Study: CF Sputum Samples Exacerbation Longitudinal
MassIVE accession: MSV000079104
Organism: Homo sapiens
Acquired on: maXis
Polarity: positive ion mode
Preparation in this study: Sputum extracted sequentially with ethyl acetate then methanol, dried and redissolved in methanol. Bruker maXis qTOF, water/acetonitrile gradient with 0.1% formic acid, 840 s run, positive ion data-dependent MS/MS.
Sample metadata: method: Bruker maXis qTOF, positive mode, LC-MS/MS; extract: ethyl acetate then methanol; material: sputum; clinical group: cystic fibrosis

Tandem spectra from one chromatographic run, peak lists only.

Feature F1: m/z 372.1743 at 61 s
strong (>30%): 127.0881 354.8896 230.9324 359.6558 335.8714 203.1287 347.1472 306.8800 248.7691 358.1490 295.3665 332.1469 366.1596 299.1649

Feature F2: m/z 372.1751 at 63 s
strong (>30%): 127.0887 336.8842 250.9176 329.9055 356.8739 330.9112 239.1180 366.6515 292.0377 359.6704 289.9125 185.0912 360.3751 251.0879

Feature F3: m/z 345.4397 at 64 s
strong (>30%): 127.0877 129.1038 198.1260 115.0873 113.0766 168.0804 272.1795 279.8690 286.9315 313.9183 307.8985 137.0840 254.9722 263.9188

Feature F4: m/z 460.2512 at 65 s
strong (>30%): 127.0893 242.1513 155.0864 318.1378 386.6762 367.0170 362.4295 433.9603 354.8278 374.3700 409.2404 372.8601 345.9024 375.6727

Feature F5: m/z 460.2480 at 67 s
strong (>30%): 155.0826 211.1166 156.0903 380.8529 348.4091 332.9359 368.3985 396.8627 356.1786 352.8885 358.8774 321.8902 376.1898 428.7317

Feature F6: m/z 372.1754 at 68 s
strong (>30%): 127.0883 368.6659 354.8971 284.3555 347.1324 350.1386 344.2018 338.2134 353.1653 334.8705 338.8844 362.3878 188.9258 344.1575

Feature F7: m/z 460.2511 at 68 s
strong (>30%): 127.0892 155.0800 358.9333 369.9012 388.9062 317.3396 416.1944 366.2320 356.1937 334.8910 330.1405 242.1528 258.1248 339.8807

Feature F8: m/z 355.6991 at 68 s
strong (>30%): 244.1307 212.9256 276.8862 269.0551 335.8787 212.0981 282.8735 289.8685 327.8916 129.1021 333.0506 279.8724 199.1434 283.1818

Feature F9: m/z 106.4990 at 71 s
strong (>30%): 97.9886 64.6974

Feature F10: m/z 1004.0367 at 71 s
strong (>30%): 944.0076
medium (5-30%): 783.8260 945.0057 854.3577 717.2222 600.7953 752.2081 933.6654 484.5667 946.9938 948.8994 801.6220 968.5751 632.4108

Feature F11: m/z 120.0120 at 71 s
strong (>30%): 116.9297 107.0750 115.9997

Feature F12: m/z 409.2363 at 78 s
strong (>30%): 370.8878 388.9012 155.0874 359.2614 327.0596 360.7056 352.8712 244.1279 329.8441 334.8775 357.3553 345.8987 373.8773 195.1134

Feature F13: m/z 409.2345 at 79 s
strong (>30%): 370.8878 349.8780 341.2323 278.9143 330.8859 276.8929 370.8619 284.3549 195.1197 245.9208 297.8995 332.8920 282.0808 365.8627

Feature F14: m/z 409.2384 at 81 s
strong (>30%): 361.2030 370.8900 290.8961 388.8948 380.2305 126.0536 326.8401 337.9243 312.1857 244.1306 342.2367 349.2119 358.1909 252.1328

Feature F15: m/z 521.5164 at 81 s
strong (>30%): 451.4994 442.4875 498.9964 507.5110 361.8198 451.8056 425.1253 431.8072 367.8448 433.9230 407.8243 460.8395 381.8349 432.4898

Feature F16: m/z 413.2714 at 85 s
strong (>30%): 316.8502 370.8910 334.8691 372.8859 292.9045 340.9052 320.8965 312.9151 348.3979 371.8789 302.8942 215.1173 246.0582 330.3792

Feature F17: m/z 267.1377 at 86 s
strong (>30%): 120.0821 198.9609 230.9324 236.9564 229.0762 213.0789
medium (5-30%): 145.0994 116.9335 223.1598 134.9418 152.9501 165.1033 221.9290 248.9367

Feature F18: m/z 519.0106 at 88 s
strong (>30%): 498.5054 455.8460 412.1604 472.8277 434.3501 156.0903 486.2329 385.8705 409.3169 517.2914 353.1279 415.1881 466.7714 480.7323

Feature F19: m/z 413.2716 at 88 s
strong (>30%): 350.8786 256.8857 321.3691 165.0471 372.8659 202.0891 268.9083 320.8997 385.3976 350.9248 369.8323 198.1336 299.1925 314.8486

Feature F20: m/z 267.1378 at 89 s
strong (>30%): 120.0824 134.9428 103.0527 236.9482 183.9153 200.9262 221.9299
medium (5-30%): 131.0492 203.9152 162.9429 211.9126 158.0949 220.9475 145.0850

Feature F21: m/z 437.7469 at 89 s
strong (>30%): 390.2073 283.1749 284.9862 393.1999 360.7115 402.8999 406.8323 408.3430 262.0952 346.8580 244.1295 410.8443 426.8793 428.8759

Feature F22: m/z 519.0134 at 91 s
strong (>30%): 442.4915 507.5121 388.3530 472.3345 420.3501 489.5122 499.0009 421.3708 397.3029 424.2272 468.8289 498.4999 435.7698 460.8823

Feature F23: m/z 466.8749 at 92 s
strong (>30%): 370.8832 388.8992 352.8741 371.8931 331.3820 384.1991
medium (5-30%): 337.8841 334.8676 370.6940 408.8353 329.3852 403.8672 126.0581 322.1724

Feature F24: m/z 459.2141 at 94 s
strong (>30%): 388.8955 339.1437 347.8484 323.3701 120.0688 426.7231 354.2058 360.8211 396.8469 402.3209 420.4236 373.2350 447.3200 327.8880

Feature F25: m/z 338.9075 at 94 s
strong (>30%): 287.1826 130.0487 290.9043 244.1345 211.1195 331.2246 298.8140 305.8872 156.9169 328.3710 115.0914 120.0873 304.9238 253.8675

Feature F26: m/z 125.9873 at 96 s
strong (>30%): 116.9332 122.9581 88.9536 120.9427 117.9347

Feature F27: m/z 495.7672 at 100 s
strong (>30%): 155.0819 252.1323 418.7272 127.0883 495.7726
medium (5-30%): 419.2252 402.8600 422.2905 355.3566 371.6948 370.2305 405.8575 381.7999 430.8441

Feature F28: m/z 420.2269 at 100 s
strong (>30%): 126.0581 311.8858 331.2202 350.8838 380.2499 359.8917 376.8424 251.1037 392.9277 376.8733 322.8932 350.0939 392.8567 292.9056

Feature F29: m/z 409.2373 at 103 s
strong (>30%): 312.1820 370.8842 380.2333 98.0595 167.1194 294.8998 283.1769 388.9077 312.6736 359.2407 325.2625 359.0163 328.8797 300.8748

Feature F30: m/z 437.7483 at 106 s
strong (>30%): 155.0820 127.0882 360.7190 397.8426 244.1295 380.2365
medium (5-30%): 357.8822 129.1003 350.8242 388.8945 324.2260 313.1841 341.2397 329.8947

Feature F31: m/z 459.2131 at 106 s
strong (>30%): 155.0838 127.0899 370.8753 371.7331 356.8751 425.3880 425.1787 382.3212 329.9055 418.8459 430.7119 383.3492 384.3903 264.9091

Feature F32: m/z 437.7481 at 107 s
strong (>30%): 155.0854 127.0891
medium (5-30%): 244.1308 380.2350 394.8524 399.8458 312.1832 252.1370 283.1862 352.9596 359.3671 318.8801 409.7338 329.0350

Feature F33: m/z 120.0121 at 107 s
strong (>30%): 116.9347
medium (5-30%): 117.1450 70.3063

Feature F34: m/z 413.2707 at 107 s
strong (>30%): 352.8758 370.8867 316.8601 310.9164 350.8805 309.1643 283.9289 359.9030 267.9203 287.9268 372.8821 330.8968 308.9159 388.8995

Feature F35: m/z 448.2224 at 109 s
strong (>30%): 127.0868 244.1291 368.8953 155.0834 327.8916 372.9177 353.8987 390.8711 336.1596 372.8237 413.3532 438.7162 309.8716 385.8744

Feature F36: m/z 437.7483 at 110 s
strong (>30%): 155.0826 252.1360 127.0898 244.1313
medium (5-30%): 312.1862 369.3694 145.0515 318.1662 251.9496 370.8933 395.3418 129.1018 360.7235 317.7262

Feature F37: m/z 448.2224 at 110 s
strong (>30%): 244.1315 127.0866 155.0819 130.0533 439.2082 376.8617 383.1154 361.1917 379.4392 147.0782 289.0558 353.8987 386.8524 191.0848

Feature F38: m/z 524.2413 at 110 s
strong (>30%): 136.0771 230.0803 248.0917 155.0800 249.1697 147.0743 453.5205 321.9831 297.8961 386.4748 407.3664 127.0858 288.9036 349.3384

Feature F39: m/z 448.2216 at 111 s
strong (>30%): 127.0898 331.1581 147.0751 244.1326 130.0518 380.1865 317.1765 428.2003 115.0914 420.3869 359.4161 393.8790 388.9808 352.3952

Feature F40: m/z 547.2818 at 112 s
strong (>30%): 173.1308 241.0890 479.6987 339.3636 404.4977 450.8300 201.1344 131.0105 414.6652 218.1578 329.1873 258.1110 324.9145 330.2961

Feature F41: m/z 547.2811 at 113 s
strong (>30%): 201.1246 173.1293 329.1495 411.1267 258.1162 241.0788 393.3183 153.1036 241.1133 385.8979 410.8443 425.6549 101.0740 110.0694

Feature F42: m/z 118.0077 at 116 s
strong (>30%): 114.9796 98.4837

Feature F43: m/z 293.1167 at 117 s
strong (>30%): 260.9148 214.9196 269.9262 232.9298 203.9181 95.0887 257.9810 134.9434 242.9080 261.9185 271.9126 236.9962 251.0365 171.9614

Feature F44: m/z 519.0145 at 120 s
strong (>30%): 442.4904 498.4984 451.4947 314.8804 517.3029 155.0775 382.8622 389.8763 413.8632 503.7084 442.9742 423.7231 464.1480 480.4694

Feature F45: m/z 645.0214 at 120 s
strong (>30%): 491.3016 476.8088 525.7230 537.2436 497.7631 508.2163 488.0602 408.9465 573.3405 387.2518 508.8356 558.8041 469.8292 516.2111

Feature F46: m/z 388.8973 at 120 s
strong (>30%): 149.0245 260.9205 311.8858 310.9270 294.9006 295.1969 240.0884 314.8592 292.9081 308.9194 326.8977 269.9242 348.8513 272.9078

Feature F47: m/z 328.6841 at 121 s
strong (>30%): 252.9203 263.1418 263.9072 299.9100 110.0705 200.9534 212.1531 155.1004 203.0805 290.9062 136.0815 262.9046 241.9082 248.0038

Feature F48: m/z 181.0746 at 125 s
strong (>30%): 124.0536 134.9422 116.9317
medium (5-30%): 118.9465 125.0569 150.9613 103.0564 100.9320 146.9729 170.9697 181.0714 97.9689 152.9534 160.9740

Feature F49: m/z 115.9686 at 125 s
strong (>30%): 98.9642 97.9590
medium (5-30%): 97.9886

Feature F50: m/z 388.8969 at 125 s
strong (>30%): 149.0259 288.9577 265.2363 312.3217 334.8627 275.8673 314.8619 330.3901 268.8626 306.3538 372.8980 359.8728 317.8574 140.0852

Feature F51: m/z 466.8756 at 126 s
strong (>30%): 274.8959 443.1684 388.8971 359.8842 328.3819 391.8932 426.8506 338.1146 370.8847 384.3630 458.7613 442.1954 418.7192 458.6984

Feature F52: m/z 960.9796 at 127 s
strong (>30%): 881.2138 957.9759 761.4390 780.1808 837.7903 958.9617 433.5334 744.7706 572.9355 723.8358 819.1222 958.0190 960.9657 816.7089

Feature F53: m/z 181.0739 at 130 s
strong (>30%): 124.0525 124.9434 97.9696 140.9611 106.9638 140.0334 134.9428
medium (5-30%): 110.9753 102.9554 152.9524 176.9834 99.0315 156.9767 164.8886

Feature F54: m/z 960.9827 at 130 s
strong (>30%): 498.4960 706.1843 772.5892 845.6255 922.0383 921.9960 759.6553 958.0272 730.7648 902.7359
medium (5-30%): 763.1974 830.6855

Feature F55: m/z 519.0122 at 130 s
strong (>30%): 480.4837 498.5003 442.4869 508.0189 451.5041 439.3292 233.0847 354.8316 311.8577 329.8983 424.4691 421.4934 414.1628 480.9942

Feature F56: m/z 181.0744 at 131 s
strong (>30%): 124.0520 118.9332 122.9515 116.9354 134.9448 153.9667 119.9577 140.9652 176.9808 138.9689 144.9844 120.9340 122.0242 168.9252

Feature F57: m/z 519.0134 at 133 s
strong (>30%): 498.5060 480.4820 501.7673 499.0027 460.4893 450.3389 395.9752 404.4934 127.0897 480.5185 425.0187 478.8055 504.8212 442.4938

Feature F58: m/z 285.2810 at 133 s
strong (>30%): 221.9327 216.9261 215.8857 230.9355 252.9470 192.9491 269.9225 225.8974 263.9188 121.9714 233.9667 260.9688 136.9349 185.9125

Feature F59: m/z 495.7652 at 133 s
strong (>30%): 155.0829 418.7281 127.0882
medium (5-30%): 418.4997 252.1373 355.1465 420.2482 367.8754 439.2249 402.8361 433.8360 386.8368 406.9688 416.9053

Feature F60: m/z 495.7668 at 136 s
strong (>30%): 155.0816 418.7413 252.1362 397.1364
medium (5-30%): 367.8105 387.8865 389.8527 404.8558 244.1358 460.6730 353.1915 458.8039 321.6546 419.7324

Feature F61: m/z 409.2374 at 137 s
strong (>30%): 126.0546 370.8810 260.9366 283.1837 325.3451 374.8785 361.2181 362.2060 335.4120 246.0020 312.1891 316.8683 319.8795 359.8842

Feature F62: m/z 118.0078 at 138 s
strong (>30%): 115.0564 88.9518 97.9905

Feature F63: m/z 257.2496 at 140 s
strong (>30%): 236.9473 183.9180 234.9464 200.9278 216.9375 218.9388
medium (5-30%): 113.9936 149.0285 166.9291 133.9789 212.9242 168.9293 252.9493 154.0062

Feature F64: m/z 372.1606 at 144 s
strong (>30%): 354.8836 355.8930 356.9043 312.9763 110.0735 330.9040 303.8493 329.6562 120.0340 224.8935 330.9417 127.0882 357.4230 269.9308

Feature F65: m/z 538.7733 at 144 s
strong (>30%): 244.1321 480.4955 498.5043 323.2270 473.3386 444.2233 442.4863 499.0055 391.3513 451.4927 410.8587 479.7118 510.4756 538.7703

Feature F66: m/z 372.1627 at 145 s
strong (>30%): 334.8847 345.1440 336.8752 291.8473 354.8879 313.8818 303.1783 272.8896 242.0599 322.0009 101.0580 198.9577 295.1374 314.0475

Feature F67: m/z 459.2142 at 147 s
strong (>30%): 456.7206 341.2409 252.1391 127.0864 422.1433 388.8939 392.6933 367.3870 357.8483 344.1576 318.0207 312.7545 327.8988 350.8689

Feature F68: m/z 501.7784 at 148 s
strong (>30%): 341.1861 155.0826 127.0894 342.1924 429.2387 244.1332
medium (5-30%): 375.3565 424.7363 427.8310 332.6912 378.3855 440.8865 423.2440 330.9330

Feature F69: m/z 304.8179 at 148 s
strong (>30%): 262.9325 258.9056 264.9081 212.9278 230.9314 265.9012 263.0886 297.9167 233.1516 145.1018 257.1090 267.9106 300.1537 289.1303

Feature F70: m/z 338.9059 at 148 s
strong (>30%): 264.8880 299.9055 320.9040 302.8831 158.0958 198.1561 263.8826 242.9556 289.9227 307.6824 195.1197 226.9156 271.1124 162.0768

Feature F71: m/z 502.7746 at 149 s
strong (>30%): 341.1849 155.0838 342.1896 252.1347 424.7473 381.2073 127.0871 425.2426
medium (5-30%): 341.2360 376.2182 244.1335 324.6706 457.7332 324.1722

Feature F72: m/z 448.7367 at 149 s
strong (>30%): 127.0889 323.1718 155.0839 371.6986 416.7346 414.8679 302.8838 372.9082 404.1033
medium (5-30%): 324.8607 236.1177 354.6741 323.6673 358.3690

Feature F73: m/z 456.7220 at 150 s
strong (>30%): 456.7188 434.2050 143.1196 448.6999
medium (5-30%): 391.8623 356.8604 326.1569 392.6825 272.8947 328.7823 430.2454 450.7122 413.2718 312.1740

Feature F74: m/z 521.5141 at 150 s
strong (>30%): 507.5018 498.5046 248.2577 127.0858 480.4930 442.4995 398.1523 451.4963 263.1079 476.7262 458.8380 503.9139 455.2131 256.1112

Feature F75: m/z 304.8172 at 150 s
strong (>30%): 191.1188 245.8962 127.0905 227.8934 246.8933 263.9096 155.0849 299.8814 205.9237 280.9489 249.1176 222.0167 177.1026 245.1163

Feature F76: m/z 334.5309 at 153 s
strong (>30%): 254.1643 244.1302
medium (5-30%): 112.0899 162.1153 312.1284 195.1156 294.9048 215.1202 294.1569 311.1862 312.9181 148.0825 292.7932 245.1319

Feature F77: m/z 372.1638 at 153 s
strong (>30%): 127.0893 281.1081 363.1564 323.3916 345.1416 264.9012 369.2340 355.8817 354.3781 336.8806 321.1266 308.1748 307.8290 368.1442

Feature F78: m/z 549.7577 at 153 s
strong (>30%): 155.0845 252.1328 244.1323 472.7225
medium (5-30%): 127.0885 147.0815 447.4421 368.8838 461.7458 519.0219 510.9883 469.8206 410.7354 437.8412

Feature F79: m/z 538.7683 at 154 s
strong (>30%): 244.1307 507.4986 498.5039 147.0806 461.7448 127.0895 155.0841
medium (5-30%): 417.2345 310.1484 451.5037 481.7059 508.0133 110.0756 463.9765

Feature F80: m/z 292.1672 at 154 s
strong (>30%): 155.0836 244.1358 129.1061 152.9530 283.1825 229.9324 258.9408 127.0874 136.0746 216.1109 201.0832 214.9321 231.9376 137.0747

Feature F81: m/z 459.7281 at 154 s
strong (>30%): 459.7283 155.0857 457.2213 127.0880 458.1988 426.2094 451.2121 456.7227 392.6978 448.2082 445.0878 388.3609 339.8918
medium (5-30%): 441.9193

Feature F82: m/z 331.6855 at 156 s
strong (>30%): 254.1641 110.0729 311.6960 175.1210 112.0876
medium (5-30%): 299.9041 129.0695 222.9369 193.1468 212.1424 255.1707 141.1164 194.1295 140.0814

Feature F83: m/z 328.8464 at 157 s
strong (>30%): 110.0729 311.6959 195.1133 254.1617 312.1962
medium (5-30%): 175.1203 167.0950 111.0792 253.8200 140.0795 212.1408 272.1750 252.9203 255.1506

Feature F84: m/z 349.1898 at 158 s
strong (>30%): 127.0878 129.1038 295.6847 116.0722 110.0722 272.1738 294.1501 273.1828 155.0844 213.1238 254.1667 316.6770 256.1494 175.1254

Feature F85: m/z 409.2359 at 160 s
strong (>30%): 110.0724 352.8719 355.1278 127.0857 388.8992 244.1358 195.1186 226.1167 147.0767 339.2255 155.0807 370.8869 299.7884 126.0559

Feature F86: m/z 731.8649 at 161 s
strong (>30%): 731.8553 646.3290 371.0505 226.1188 559.7878 647.8386 437.1835 204.0943 588.6185 400.2080 584.7044 714.6237 620.0400 371.7101

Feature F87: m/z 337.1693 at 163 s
strong (>30%): 244.1330 127.0877 186.1247 292.1715 129.1041 283.1812 110.0727 133.0887 195.1174 167.1202 246.1456 126.0557 147.0772 294.1732

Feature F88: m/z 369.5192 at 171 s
strong (>30%): 127.0862 215.1412 310.0643 364.1812 263.1370 352.0927 309.0034 356.0398 325.6569 364.7030 244.1299 101.0680 329.8803 340.1891

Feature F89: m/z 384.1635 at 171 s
strong (>30%): 127.0857 114.0390 155.0818 315.1383 124.0751 129.1002 164.0554 350.0828 293.1351 326.1856 252.8760 370.6634 274.8929 181.1351

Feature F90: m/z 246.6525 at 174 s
strong (>30%): 232.1431 197.1050 233.1473 116.0726 152.0858
medium (5-30%): 175.1250 166.0915 239.9497 200.9466 134.9463 140.0861 155.0890 129.0950 194.0620

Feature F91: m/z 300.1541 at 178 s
strong (>30%): 136.0767 120.0826 197.1051 242.9214 214.1315 292.0683 261.0749 280.9222 165.0613 92.0529 159.1109 226.1547 187.1384 230.9385
